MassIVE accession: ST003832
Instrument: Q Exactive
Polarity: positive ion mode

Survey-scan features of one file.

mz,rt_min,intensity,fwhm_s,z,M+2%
467.119,2.81,1.4e5,46,-,-
110.024,2.81,9.2e4,41,-,-
74.060,2.81,6.0e4,35,-,-
721.141,2.81,6.0e4,39,-,-
574.179,2.81,5.7e4,18,-,-
512.142,2.81,5.5e4,14,-,-
284.294,2.81,4.8e4,26,-,-
229.082,2.81,4.7e4,15,-,-
177.112,2.81,4.6e4,26,-,-
202.180,2.83,1.6e5,44,-,-
775.149,2.83,7.2e4,38,-,-
139.087,2.83,6.4e4,32,-,-
116.071,2.83,5.1e4,37,-,-
591.205,2.83,5.1e4,14,-,-
444.063,2.83,4.9e4,18,-,-
416.069,2.83,4.3e4,14,-,-
302.098,2.86,6.2e4,29,-,-
447.091,2.88,4.7e5,41,1,-
409.113,2.88,4.6e5,42,-,-
157.061,2.88,2.1e5,38,-,-
155.082,2.88,2.0e5,29,-,-
204.050,2.88,1.7e5,38,1,-
446.095,2.88,1.5e5,24,-,-
491.082,2.88,1.3e5,39,-,-
530.099,2.88,1.2e5,49,-,-
469.074,2.88,1.2e5,23,-,-
487.159,2.88,1.0e5,42,-,-
485.129,2.88,1.0e5,44,-,-
161.044,2.88,8.7e4,41,-,-
509.128,2.88,7.5e4,23,-,-
396.113,2.88,6.9e4,48,-,-
269.074,2.88,6.3e4,27,-,-
289.055,2.88,5.9e4,20,-,-
482.131,2.88,5.9e4,9,-,-
139.050,2.88,5.7e4,30,-,-
289.103,2.88,5.4e4,15,-,-
253.191,2.88,4.1e4,12,-,-
431.040,2.88,4.1e4,9,-,-
206.066,2.91,3.7e5,39,-,-
510.124,2.91,2.9e5,35,1,-
415.065,2.91,1.9e5,47,-,-
541.217,2.91,1.2e5,42,-,-
167.093,2.91,1.0e5,38,-,-
189.059,2.91,9.4e4,30,-,-
556.168,2.91,8.3e4,110,-,-
260.076,2.91,7.8e4,83,-,-
189.039,2.91,7.1e4,58,-,-
463.065,2.91,6.8e4,23,-,-
514.158,2.91,5.6e4,11,-,-
228.123,2.91,4.8e4,11,-,-
528.177,2.91,4.5e4,15,-,-
271.092,2.91,4.4e4,23,-,-
513.064,2.91,4.3e4,23,-,-
234.061,2.91,4.2e4,20,-,-
538.162,2.91,4.1e4,14,-,-
346.076,2.93,4.1e5,38,-,-
228.048,2.93,2.6e5,33,-,-
537.186,2.93,1.3e5,30,-,-
104.034,2.93,7.9e4,35,-,-
369.102,2.93,7.6e4,39,-,-
455.179,2.93,5.1e4,11,-,-
95.060,2.93,5.0e4,18,-,-
443.060,2.96,2.5e5,45,-,-
542.153,2.96,1.6e5,23,-,-
367.134,2.96,5.0e4,14,-,-
131.082,2.96,4.1e4,12,-,-
97.040,2.98,1.6e5,38,-,-
246.170,2.98,1.3e5,41,-,-
216.050,2.98,9.5e4,36,-,-
497.068,2.98,9.5e4,42,-,-
124.059,2.98,8.7e4,18,-,-
169.097,2.98,5.5e4,27,-,-
541.157,2.98,4.6e4,9,-,-
374.072,2.98,4.6e4,9,-,-
234.097,3.01,4.0e5,47,-,-
168.123,3.01,3.1e5,33,-,-
298.097,3.01,2.8e5,35,-,-
162.009,3.01,2.8e5,39,-,-
236.113,3.01,2.7e5,39,-,-
246.097,3.01,2.0e5,38,-,-
264.107,3.01,1.6e5,56,-,-
170.118,3.01,1.6e5,51,-,-
127.050,3.01,1.6e5,36,-,-
132.066,3.01,1.3e5,54,-,-
103.047,3.01,1.0e5,41,-,-
196.884,3.01,8.1e4,9,-,-
453.104,3.01,8.1e4,57,-,-
152.100,3.01,7.2e4,30,-,-
164.067,3.01,6.8e4,46,-,-
261.059,3.01,6.7e4,9,-,-
218.083,3.01,6.4e4,14,-,-
200.055,3.01,6.1e4,12,-,-
415.776,3.01,6.0e4,8,-,-
339.874,3.01,4.9e4,9,-,-
99.055,3.01,4.5e4,17,-,-
252.108,3.01,4.3e4,12,-,-
156.138,3.01,4.2e4,8,-,-
262.092,3.01,4.0e4,29,-,-
322.847,3.03,4.4e5,18,-,-
474.090,3.03,4.3e5,71,-,-
250.941,3.03,3.5e5,18,-,-
194.886,3.03,3.4e5,15,-,-
192.888,3.03,3.4e5,17,-,-
326.843,3.03,2.5e5,18,-,-
105.954,3.03,2.0e5,36,-,-
222.061,3.03,1.7e5,39,-,-
160.061,3.03,1.6e5,42,-,-
248.113,3.03,1.3e5,44,-,-
208.154,3.03,1.2e5,44,-,-
250.093,3.03,1.1e5,50,-,-
413.778,3.03,8.6e4,11,-,-
296.060,3.03,8.3e4,8,-,-
188.128,3.03,7.2e4,17,-,-
244.043,3.03,6.6e4,30,-,-
145.979,3.03,6.4e4,17,-,-
234.912,3.03,5.4e4,8,-,-
156.029,3.03,5.3e4,8,-,-
749.621,3.03,5.2e4,9,-,-
236.910,3.03,5.1e4,8,-,-
283.818,3.03,4.8e4,6,-,-
375.073,3.03,4.7e4,14,-,-
256.102,3.03,4.4e4,11,-,-
252.939,3.06,2.9e5,23,-,-
164.007,3.06,1.5e5,38,-,-
223.092,3.06,7.3e4,32,-,-
572.163,3.06,6.5e4,33,-,-
142.123,3.06,5.8e4,17,-,-
131.962,3.08,7.8e4,24,-,-
246.061,3.08,7.5e4,24,-,-
254.938,3.08,6.9e4,11,-,-
454.099,3.11,2.6e5,38,-,-
216.087,3.11,7.0e4,47,-,-
142.086,3.11,6.1e4,54,-,-
128.071,3.11,5.2e4,39,-,-
381.131,3.13,4.3e5,12,-,-
350.125,3.13,3.1e5,26,1,25
346.093,3.13,2.8e5,12,-,-
157.170,3.13,2.8e5,59,-,-
412.126,3.13,2.2e5,12,-,-
350.037,3.13,1.1e5,20,-,-
177.057,3.13,8.4e4,9,-,-
396.130,3.13,7.5e4,11,-,-
296.114,3.13,5.5e4,6,-,-
535.111,3.13,5.4e4,11,-,-
271.064,3.16,3.6e5,39,-,-
435.054,3.16,3.5e5,17,-,-
277.015,3.16,2.8e5,38,-,-
133.049,3.16,2.8e5,20,-,-
330.084,3.16,2.2e5,15,-,-
567.136,3.16,1.6e5,27,-,-
422.157,3.16,1.5e5,9,-,-
588.138,3.16,1.5e5,9,-,-
398.146,3.16,1.4e5,15,-,-
364.104,3.16,1.3e5,18,-,-
231.067,3.16,1.1e5,14,-,-
627.173,3.16,1.1e5,15,-,-
587.141,3.16,9.5e4,9,-,-
276.019,3.16,9.0e4,32,-,-
428.106,3.16,8.7e4,26,-,-
414.141,3.16,8.6e4,39,-,-
562.427,3.16,8.4e4,15,-,-
540.155,3.16,8.3e4,20,-,-
215.066,3.16,8.0e4,99,-,-
341.872,3.16,7.2e4,14,-,-
345.097,3.16,6.8e4,8,-,-
293.102,3.16,6.8e4,6,-,-
451.028,3.16,6.1e4,6,-,-
368.118,3.16,6.0e4,38,-,-
483.167,3.18,3.0e5,11,-,-
628.169,3.18,1.5e5,15,-,-
412.161,3.18,8.4e4,14,-,-
347.144,3.18,7.8e4,33,-,-
633.125,3.18,6.8e4,15,-,-
593.094,3.18,6.4e4,6,-,-
159.046,3.18,6.3e4,44,-,-
230.102,3.18,5.9e4,42,-,-
365.088,3.18,5.7e4,14,-,-
792.589,3.18,5.4e4,17,-,-
277.072,3.21,4.6e5,12,-,-
343.130,3.21,4.0e5,26,-,-
423.142,3.21,3.6e5,15,-,-
294.099,3.21,3.0e5,14,-,-
249.077,3.21,1.7e5,9,-,-
380.135,3.21,1.7e5,20,-,-
434.058,3.21,1.5e5,14,-,-
347.054,3.21,1.3e5,20,-,-
239.175,3.21,1.2e5,45,-,-
326.145,3.21,1.2e5,12,-,-
219.067,3.21,1.2e5,15,-,-
565.166,3.21,1.1e5,58,-,-
129.035,3.21,1.1e5,15,-,-
368.099,3.21,1.1e5,48,-,-
276.076,3.21,1.1e5,23,-,-
422.145,3.21,1.0e5,12,-,-
342.134,3.21,9.1e4,26,-,-
349.128,3.21,8.9e4,24,-,-
523.206,3.21,8.8e4,14,-,-
141.036,3.21,8.3e4,18,-,-
241.155,3.21,7.9e4,83,-,-
137.071,3.21,7.7e4,41,-,-
